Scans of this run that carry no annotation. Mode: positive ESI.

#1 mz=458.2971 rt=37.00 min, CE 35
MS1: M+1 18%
mz height
183.8434 86
226.9314 71
228.1390 614
229.0759 518
242.2527 197
246.1835 852
277.2737 91
306.0132 75
312.8116 64
335.2289 135
341.2363 957
344.3742 1000
354.2130 76
357.3789 198
393.4308 208
399.9116 94
409.3089 90
439.4042 101
440.2159 486
440.9803 269
445.7401 85
451.7332 268

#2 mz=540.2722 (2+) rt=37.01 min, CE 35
mz height
199.1606 36
227.1158 185
295.1411 65
340.1769 129
427.2698 239
473.8823 64
521.3848 23
522.3110 30
531.2311 71
643.2965 21
711.0289 33
740.3926 1000
741.4420 96
853.4262 430
854.5550 24

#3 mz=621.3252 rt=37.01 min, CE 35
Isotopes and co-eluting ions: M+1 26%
mz height
233.1636 24
261.0651 83
362.2226 122
380.1899 813
408.2828 58
456.2439 24
457.2443 33
485.0525 122
502.2230 29
586.3966 151
603.2905 1000
604.3135 224
611.5200 30
612.4667 27

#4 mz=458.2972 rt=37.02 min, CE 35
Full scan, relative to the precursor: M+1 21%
mz height
182.1620 20
183.1406 40
210.9450 21
213.0245 78
228.1352 271
229.1679 196
242.1078 56
246.0873 763
270.2169 38
277.1796 43
341.1444 1000
342.1978 27
359.2136 39
440.2181 297
441.0860 46
449.3684 34

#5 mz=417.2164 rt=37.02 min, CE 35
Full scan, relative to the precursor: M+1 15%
mz height
201.0812 37
228.9156 26
247.0614 1000
268.1080 69
286.1351 126
304.1046 187
353.2490 72
359.9070 26
371.2422 89
381.2023 34
399.1004 227
407.7951 23

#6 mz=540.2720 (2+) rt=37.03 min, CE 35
mz height
199.1644 37
227.0242 220
295.2369 57
340.1972 145
427.4045 176
473.6100 34
522.4981 27
531.3401 67
709.8555 22
711.6243 28
722.4600 32
740.3494 1000
741.4061 139
835.4415 24
853.4125 445
854.5720 57
875.5696 29

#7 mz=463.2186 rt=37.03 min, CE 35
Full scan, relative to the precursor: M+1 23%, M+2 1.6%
mz height
141.0630 40
168.9672 191
169.9763 42
227.0940 49
231.0783 102
232.1790 85
259.0266 63
260.0055 37
277.0885 1000
278.1134 780
280.1691 124
281.0301 59
295.0402 164
296.2718 87
298.1614 609
299.2202 379
392.2519 279
393.3041 340
417.2549 44
418.2638 85
445.1187 97
446.2585 324

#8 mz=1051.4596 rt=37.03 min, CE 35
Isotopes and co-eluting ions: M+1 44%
mz height
637.2770 182
677.3051 146
693.2245 158
694.3635 137
703.3358 348
704.2952 174
720.2250 839
721.2700 797
722.3414 287
738.2646 534
739.2641 444
898.4586 135
899.4659 167
900.3737 220
916.4196 406
917.4012 627
918.3878 164
934.4323 524
935.3704 667
1033.4597 580
1034.4878 1000
1035.4941 204

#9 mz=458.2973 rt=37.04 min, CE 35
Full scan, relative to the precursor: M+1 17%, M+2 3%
mz height
182.9018 42
185.1994 21
213.0652 90
228.1454 382
229.1657 179
242.1059 53
246.1730 887
270.1826 21
277.1089 69
341.1443 1000
342.0977 35
359.2705 37
412.3053 31
439.2545 38
440.2283 294
441.2360 34

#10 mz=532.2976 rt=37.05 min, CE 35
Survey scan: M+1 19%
mz height
231.1002 29
249.1499 31
284.1669 32
362.2809 29
383.3019 64
385.1047 36
401.2914 82
413.2551 317
467.2842 22
496.2606 45
514.2753 1000

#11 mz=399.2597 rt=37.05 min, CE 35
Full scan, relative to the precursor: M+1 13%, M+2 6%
mz height
136.0698 105
172.9948 155
189.0970 213
211.2111 1000
215.0778 663
235.2689 352
243.1653 251
282.2982 497
283.0030 171
297.9648 173
326.0782 139
333.3977 361
338.3362 165
347.3143 123
353.2621 258
366.7824 164
381.3621 874
382.8432 319
386.8949 171
388.4012 206
390.0324 760
393.2147 135

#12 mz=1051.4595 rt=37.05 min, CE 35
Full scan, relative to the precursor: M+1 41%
mz height
474.1632 143
522.2709 135
637.2347 154
675.0596 194
702.3015 161
703.2977 517
704.3698 227
720.2815 1000
721.3319 657
722.2761 161
738.2654 793
739.2935 360
899.4235 187
916.3126 291
917.3334 586
918.5043 140
934.4071 491
935.4137 421
1016.3999 155
1033.4993 636
1034.4683 732
1035.4531 179

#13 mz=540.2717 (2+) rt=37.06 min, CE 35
mz height
199.1308 39
227.0019 191
295.0530 65
340.2062 120
427.3054 246
473.7682 23
522.2755 27
531.1628 44
643.3284 25
722.3523 33
740.3774 1000
741.3448 90
853.3940 457
854.4669 52

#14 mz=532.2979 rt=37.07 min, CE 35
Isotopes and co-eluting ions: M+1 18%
mz height
231.1957 31
249.1394 41
284.2054 23
362.2503 38
383.1212 117
385.2006 32
401.1935 174
413.2069 345
426.8104 27
496.2116 66
514.2596 1000
522.8975 32

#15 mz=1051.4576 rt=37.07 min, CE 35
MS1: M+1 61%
mz height
474.2556 135
675.3027 177
676.2637 150
702.3282 160
703.2647 480
704.3263 308
719.7621 219
720.4769 781
721.3459 880
722.3743 302
738.2703 826
739.3769 513
899.4022 263
900.4445 204
916.5308 475
917.4434 867
918.3906 267
934.3639 428
935.4076 599
1033.4536 510
1034.4723 1000
1035.5209 188

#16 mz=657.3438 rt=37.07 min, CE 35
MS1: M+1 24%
mz height
246.1479 84
357.9890 124
413.3015 124
414.3574 136
415.3582 90
473.3051 343
474.3597 666
475.4041 1000
536.5176 97
541.4506 571
542.3866 362
550.2797 304
550.9391 127
557.3272 172
592.9897 432
597.9112 288
598.5266 104
606.8623 906
607.6722 100
640.8131 127
641.5009 380
650.3234 196

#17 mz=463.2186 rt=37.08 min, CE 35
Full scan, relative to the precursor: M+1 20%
mz height
166.1247 46
168.9317 189
170.0250 69
230.9920 153
232.2179 109
258.9156 38
260.1545 44
277.1339 1000
278.1185 836
280.1746 79
281.2168 83
295.1188 113
296.1934 81
298.1462 595
299.1804 512
392.2401 357
393.2335 509
403.3423 41
418.2994 70
445.0798 121
446.2223 343
454.8380 51

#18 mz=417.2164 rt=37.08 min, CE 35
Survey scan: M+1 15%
mz height
201.1088 23
212.9871 21
247.1085 1000
268.1380 37
285.3505 34
286.1963 112
304.1819 130
353.3041 50
371.3109 50
398.4166 36
399.2441 197
407.6970 33

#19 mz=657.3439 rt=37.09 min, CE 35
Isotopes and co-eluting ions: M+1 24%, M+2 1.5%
mz height
245.2601 163
246.1691 81
300.1870 77
413.2399 127
414.2113 214
415.2676 132
473.3065 444
474.2961 941
475.2708 1000
532.6159 89
536.4556 112
540.3301 84
541.3632 433
542.3920 329
550.3126 326
557.4676 189
593.0264 272
597.8387 301
606.9580 798
640.5349 160
641.3849 272
650.6172 234

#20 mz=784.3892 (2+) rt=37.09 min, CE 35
mz height
310.1381 226
438.1933 430
456.2865 125
551.3599 109
692.3096 195
697.1791 109
711.3033 486
724.0857 94
766.2015 334
767.3256 200
827.5674 119
853.5171 106
946.6736 94
1000.3012 150
1017.4507 198
1074.5736 188
1084.5364 139
1112.6152 219
1113.5300 576
1130.5303 616
1258.6565 1000
1421.7422 225

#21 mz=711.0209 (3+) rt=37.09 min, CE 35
mz height
638.5287 186
644.0165 66
644.6703 676
744.2796 51
801.4434 104
802.2416 87
851.9982 96
852.7626 84
909.4290 445
910.1240 276
956.9714 135
957.7463 112
965.9833 1000
966.6736 773
1835.2780 40
1898.6273 44
1942.8230 95
1958.9159 68
1959.7057 487
1976.5052 87
1992.1350 80
1994.1322 40

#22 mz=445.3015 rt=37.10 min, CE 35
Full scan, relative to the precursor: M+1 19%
mz height
201.1253 100
219.1240 473
225.2537 58
227.0530 331
233.1823 62
241.9617 101
243.0876 85
246.1119 73
260.0218 116
261.1129 78
269.1697 104
280.3493 66
281.2980 117
298.2638 91
313.1801 250
314.1750 88
326.1283 1000
406.7062 54
426.2293 393
427.3791 589
432.9182 87
436.3777 108

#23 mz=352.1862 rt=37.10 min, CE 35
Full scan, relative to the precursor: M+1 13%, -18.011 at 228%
mz height
159.0478 73
166.0382 130
185.0453 22
187.0344 1000
192.8868 36
220.9783 315
235.0156 105
253.1724 100
263.1164 33
287.2756 22
307.3664 53
316.2750 32
334.1290 235
335.3532 33

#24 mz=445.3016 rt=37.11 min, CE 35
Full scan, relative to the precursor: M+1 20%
mz height
185.0837 56
200.9799 95
219.0432 508
227.1403 360
242.1287 72
243.0599 71
260.0934 149
261.1600 76
281.1644 170
297.0549 101
298.0333 60
313.1937 221
326.1608 1000
328.1548 44
344.6840 43
356.3351 40
398.7327 39
408.3041 40
426.1606 245
427.3683 575
428.3463 44
436.4501 98

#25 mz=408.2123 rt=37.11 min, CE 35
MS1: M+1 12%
mz height
148.1814 25
184.9080 23
233.1757 193
242.8270 23
261.0384 1000
295.1967 46
351.2731 44
390.3491 31
398.9721 140
399.7404 24

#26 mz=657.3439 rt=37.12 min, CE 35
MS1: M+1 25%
mz height
245.0932 194
246.1981 128
386.3431 88
413.4086 221
414.2156 247
415.3418 130
473.3421 579
474.2981 1000
475.3105 739
536.4237 100
540.2337 106
541.3430 602
542.2749 227
550.2993 305
557.4243 93
592.8398 182
598.0171 301
606.9037 622
631.3510 104
640.4385 175
641.3745 247
650.4341 120

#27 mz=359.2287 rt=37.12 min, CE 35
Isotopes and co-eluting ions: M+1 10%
mz height
115.9589 92
129.0667 28
156.9208 34
182.9043 88
184.9730 31
186.9453 26
199.1433 42
203.0183 381
227.1920 155
228.1433 566
243.9694 734
284.1770 37
299.2854 33
300.0436 56
312.9800 48
314.2607 286
328.7510 38
335.9295 29
340.2918 69
341.1508 622
342.1643 1000
349.8688 33

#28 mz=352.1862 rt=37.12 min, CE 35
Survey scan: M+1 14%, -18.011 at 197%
mz height
158.9537 135
166.0801 311
187.0543 1000
192.9954 33
205.1085 20
220.9227 285
234.8176 48
253.0887 217
285.2662 38
316.1983 29
323.0315 25
334.1778 343
335.0458 27
343.1998 59

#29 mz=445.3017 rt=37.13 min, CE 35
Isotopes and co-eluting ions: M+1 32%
mz height
199.0710 49
201.1253 67
219.0056 393
227.0702 359
242.1169 37
243.1716 31
246.0652 43
260.2329 48
261.2027 28
270.2695 26
281.2006 109
297.2425 67
298.1756 30
313.1299 102
314.2234 35
326.1340 1000
328.1735 37
379.8545 33
409.4278 35
426.2566 79
427.2695 372
435.6569 46

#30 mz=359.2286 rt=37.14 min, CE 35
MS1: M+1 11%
mz height
116.0488 161
131.9764 27
156.8726 133
182.9967 108
185.1555 26
189.0283 63
203.0500 969
222.9767 20
227.2812 108
227.9979 968
244.0581 631
245.2480 24
246.1261 37
313.1374 132
314.2621 110
341.1918 865
342.1366 1000
349.8226 58

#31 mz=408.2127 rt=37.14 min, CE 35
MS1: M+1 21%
mz height
148.0360 25
233.1601 178
260.9942 1000
295.1313 24
390.2003 59
399.0707 61

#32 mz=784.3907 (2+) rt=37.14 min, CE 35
mz height
322.2964 193
370.1007 190
441.3389 269
442.3304 200
456.3926 476
581.8251 237
599.5432 221
635.6839 300
655.6948 233
734.0971 371
740.2213 259
747.9168 306
749.4495 237
762.2291 189
766.1865 1000
767.8194 582
1068.1143 223
1130.7047 604
1212.5918 221
1259.5271 443
1293.3986 211
1421.7147 470

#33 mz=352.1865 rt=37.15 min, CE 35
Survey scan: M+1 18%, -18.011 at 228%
mz height
119.9939 69
140.9881 26
159.0803 128
166.0630 318
186.9592 1000
193.1845 39
198.8330 23
220.9600 149
235.1763 59
253.1668 150
307.3092 29
316.0714 55
334.1563 224
335.2223 56

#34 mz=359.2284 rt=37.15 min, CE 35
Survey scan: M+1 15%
mz height
115.9328 93
131.9314 55
157.0140 81
170.9912 29
182.9598 102
189.1328 58
203.0469 891
228.0027 1000
244.0777 603
246.1152 54
296.0178 29
302.2135 22
313.2661 114
314.2317 113
341.1914 826
342.2202 729
350.0760 49

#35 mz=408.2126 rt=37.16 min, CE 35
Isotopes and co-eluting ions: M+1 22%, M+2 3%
mz height
147.9629 23
233.1355 150
261.0143 1000
295.1920 30
390.1225 51
399.1823 26

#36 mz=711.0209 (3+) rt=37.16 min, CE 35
mz height
638.6887 223
644.7279 590
744.2267 57
801.7075 175
852.0056 113
852.7837 138
900.8358 102
909.4796 423
910.3223 360
957.2422 144
965.9842 1000
966.7192 935
1844.6478 112
1866.8409 62
1936.8889 53
1956.0540 61
1963.7073 55
1967.1995 215
1971.8464 100
1986.8832 184
1989.7042 53
1997.6320 53

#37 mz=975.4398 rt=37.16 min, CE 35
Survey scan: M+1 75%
mz height
551.3452 38
568.3134 32
618.4991 29
679.4297 30
680.4199 130
697.4128 93
733.4372 46
825.3729 40
832.4461 31
842.3375 118
843.4336 428
860.3865 1000
956.5159 30
957.5904 28

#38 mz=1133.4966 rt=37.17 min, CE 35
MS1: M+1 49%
mz height
613.2074 68
727.0306 50
746.2770 50
853.1781 71
854.3276 94
855.4489 116
871.3912 84
872.4260 104
873.5302 54
950.3773 86
966.5841 108
967.4658 234
968.4852 155
984.4287 1000
985.4205 550
1002.5316 650
1097.5470 95
1098.5161 158
1099.4736 62
1114.4890 56
1115.5002 205
1116.5586 201

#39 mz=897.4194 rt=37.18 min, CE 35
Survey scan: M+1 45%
mz height
465.1569 52
518.2559 80
532.2335 129
566.2978 55
584.1982 56
613.3690 65
621.4087 50
631.3515 516
647.2480 79
649.3305 194
661.3049 164
679.3132 71
697.2895 460
732.3090 46
742.2717 132
750.3167 73
760.3281 1000
778.3777 461
835.4308 53
843.2436 46
861.4056 102
879.3885 753

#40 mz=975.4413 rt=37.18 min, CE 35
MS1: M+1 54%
mz height
551.4106 48
568.3613 26
618.4194 30
679.2609 24
680.3557 139
697.3652 92
733.3340 42
815.2949 37
825.4614 39
832.3826 38
842.4266 126
843.4304 410
859.8744 94
860.4810 1000
957.5881 29

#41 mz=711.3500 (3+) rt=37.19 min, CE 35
mz height
638.5801 121
644.5912 480
692.3543 39
801.4858 79
802.1916 65
852.1858 150
900.8601 39
909.4312 217
910.1251 242
957.2945 145
966.2469 1000
967.1880 55
1926.5769 45
1931.3507 35
1939.3215 55
1955.8260 50
1965.8846 54
1968.0155 72
1979.1462 75
1980.0667 47
1984.0514 83
1989.6545 61

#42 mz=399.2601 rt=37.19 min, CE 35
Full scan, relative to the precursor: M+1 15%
mz height
177.2101 105
203.1982 117
215.1012 510
216.0224 1000
224.1423 93
226.9003 198
254.0016 160
268.1122 65
269.1763 106
281.1232 239
282.1290 66
320.3762 118
326.0871 70
331.2774 82
341.1808 168
365.7555 79
370.9532 308
373.0304 104
382.4160 262
383.2174 136
384.9216 351
391.2375 276

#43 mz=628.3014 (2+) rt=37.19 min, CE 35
mz height
255.0608 164
274.1818 251
310.2908 264
354.1512 608
355.2905 120
412.2447 99
535.3146 87
537.7847 87
542.8370 127
557.2918 100
609.3413 106
610.2824 126
611.0577 173
618.3834 112
619.3120 129
686.3810 156
928.6657 126
929.4677 490
946.3967 1000
947.4081 127
956.5229 126
1074.5135 313

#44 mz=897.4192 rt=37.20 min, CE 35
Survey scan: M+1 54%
mz height
429.2722 56
503.1994 47
518.0912 84
532.1423 147
586.2123 81
613.4672 77
621.3632 46
631.2628 592
643.2003 49
647.3371 128
649.4070 122
661.4048 157
665.3279 44
679.2861 61
685.2249 58
697.3175 554
742.4262 139
750.3300 43
760.3251 1000
778.3652 460
861.3578 86
879.3417 718

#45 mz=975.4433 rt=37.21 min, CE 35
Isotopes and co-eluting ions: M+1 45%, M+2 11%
mz height
551.4621 37
568.3409 28
679.4751 31
680.4188 146
697.3768 106
729.2786 23
733.2985 40
825.4081 35
832.4739 30
842.5062 133
843.4277 412
860.3895 1000
957.5574 22

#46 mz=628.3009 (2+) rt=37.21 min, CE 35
mz height
255.0771 137
274.1577 304
310.2377 244
354.1720 607
355.2968 87
518.2804 99
520.5704 81
537.8614 107
557.2841 125
570.3703 83
610.5317 139
611.4636 80
619.0348 153
686.2779 164
833.4442 79
928.4872 127
929.4114 533
930.4841 107
946.3996 1000
947.4363 142
956.6155 83
1074.4462 197

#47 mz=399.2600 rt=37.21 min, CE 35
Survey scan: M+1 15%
mz height
159.1082 117
187.7840 199
204.8796 237
215.1675 642
216.1361 182
219.0246 583
229.2107 267
232.2621 313
248.9728 154
267.2006 223
278.3316 117
279.9953 175
291.1204 407
294.8939 271
297.2262 162
304.0706 131
320.3018 123
334.1351 617
353.3470 206
381.8767 366
390.9402 1000
391.8709 139

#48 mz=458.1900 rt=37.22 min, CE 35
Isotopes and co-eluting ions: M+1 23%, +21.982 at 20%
mz height
186.0693 35
228.2260 41
229.0913 21
242.1730 24
246.1451 84
249.1202 161
277.0310 1000
327.1959 22
341.1647 124
342.2009 22
439.3071 36
440.2959 110

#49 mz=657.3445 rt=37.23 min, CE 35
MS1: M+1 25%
mz height
227.1233 32
245.1444 250
255.0337 64
272.1284 21
300.0157 93
356.2522 61
358.3185 51
367.1775 82
368.2789 23
385.2584 166
395.1058 47
413.1106 361
473.3271 1000
540.3572 239
638.7791 22
639.3857 114

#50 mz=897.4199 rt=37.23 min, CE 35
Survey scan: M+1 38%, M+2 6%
mz height
518.2184 62
532.0920 162
550.2170 55
584.3637 62
586.3361 49
613.3813 51
621.3547 59
631.2849 575
643.3682 54
647.2199 61
649.3286 198
661.3334 130
679.3720 107
697.3125 592
742.2493 174
750.3669 60
760.3162 1000
778.2974 533
835.3672 57
843.1830 50
861.2280 116
879.3708 823

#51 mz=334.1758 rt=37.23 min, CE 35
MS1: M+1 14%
mz height
114.8826 30
116.0187 537
141.1375 30
157.1060 23
166.0671 21
169.0524 161
190.9686 24
202.9298 66
219.0035 1000
221.1429 336
231.2254 90
262.9968 91
277.2374 42
278.3415 55
302.3376 68
306.1364 57
316.1974 113
324.9606 226
325.7361 212

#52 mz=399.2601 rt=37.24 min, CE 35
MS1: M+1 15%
mz height
147.9421 228
204.9999 1000
214.9425 479
216.2101 117
244.2105 179
245.2329 290
267.2724 432
277.9027 312
295.2476 270
299.2051 157
320.3348 433
321.9789 205
334.3319 317
340.7522 129
343.3393 214
355.3729 432
368.3384 507
377.0874 626
382.3482 828
385.1709 756
388.0406 122
390.9610 697

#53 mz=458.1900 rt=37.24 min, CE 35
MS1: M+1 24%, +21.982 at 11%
mz height
185.9655 25
229.0730 27
242.0544 25
246.1829 23
249.1522 148
277.1451 1000
311.1016 20
341.2351 70
342.1178 32
439.3852 69
440.2796 78
448.6853 40

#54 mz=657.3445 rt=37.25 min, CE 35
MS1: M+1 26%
mz height
227.1564 41
245.1567 283
255.1779 66
300.0078 117
356.2250 73
358.3148 82
367.1379 87
368.1577 50
385.2908 160
395.1661 45
413.2588 407
473.2985 1000
510.2482 26
540.2894 256
639.4170 137

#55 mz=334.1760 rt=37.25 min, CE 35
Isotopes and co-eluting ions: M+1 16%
mz height
115.9924 619
191.1011 61
202.7731 51
219.0301 1000
245.1543 38
263.2759 24
316.1735 21
325.0101 38
325.7214 28

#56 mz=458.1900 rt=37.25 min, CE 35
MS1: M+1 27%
mz height
186.1624 23
242.2200 31
246.0934 47
249.1787 186
277.0403 1000
341.0982 78
342.1582 25
439.5280 31
440.2374 55
448.3163 32

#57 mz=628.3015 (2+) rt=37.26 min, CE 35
mz height
254.9503 97
274.1141 240
310.2739 181
354.1743 417
513.3152 75
537.7857 104
542.9302 77
557.2722 119
570.3565 80
583.4277 75
609.2733 88
610.3105 93
610.9811 120
619.0335 141
686.4089 145
833.2990 142
928.5735 115
929.4219 498
930.3676 81
946.4170 1000
956.6059 106
1074.3711 253

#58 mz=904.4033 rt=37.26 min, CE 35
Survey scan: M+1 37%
mz height
497.2465 24
591.8436 20
609.4586 44
626.4125 104
658.1103 27
659.2710 21
733.4200 74
754.3145 22
761.3381 23
771.8057 198
772.4520 474
773.5203 24
775.2766 28
789.3769 1000
885.9685 49
886.7367 69

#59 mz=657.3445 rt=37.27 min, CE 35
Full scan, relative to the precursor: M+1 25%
mz height
227.1193 38
245.1932 327
255.1740 50
272.0584 26
300.1720 110
356.2617 47
358.2706 91
367.1938 71
368.1500 45
385.2515 194
395.2424 69
413.1734 413
473.3273 1000
510.4547 21
522.4086 32
540.3232 250
639.3379 139

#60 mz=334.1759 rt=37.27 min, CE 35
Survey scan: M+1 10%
mz height
116.0501 397
125.9681 44
168.9434 119
187.0491 67
202.9362 42
205.0323 30
209.0384 93
218.9214 1000
221.1837 175
244.9714 89
261.2615 52
263.1035 57
276.1989 26
288.0568 33
315.1799 118
320.9659 68
325.1472 150

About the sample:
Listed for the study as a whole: food metagenome, blank sample
MS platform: LTQ-FT (Thermo Fisher Scientific)
This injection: food: Natto; organism: food metagenome
Project: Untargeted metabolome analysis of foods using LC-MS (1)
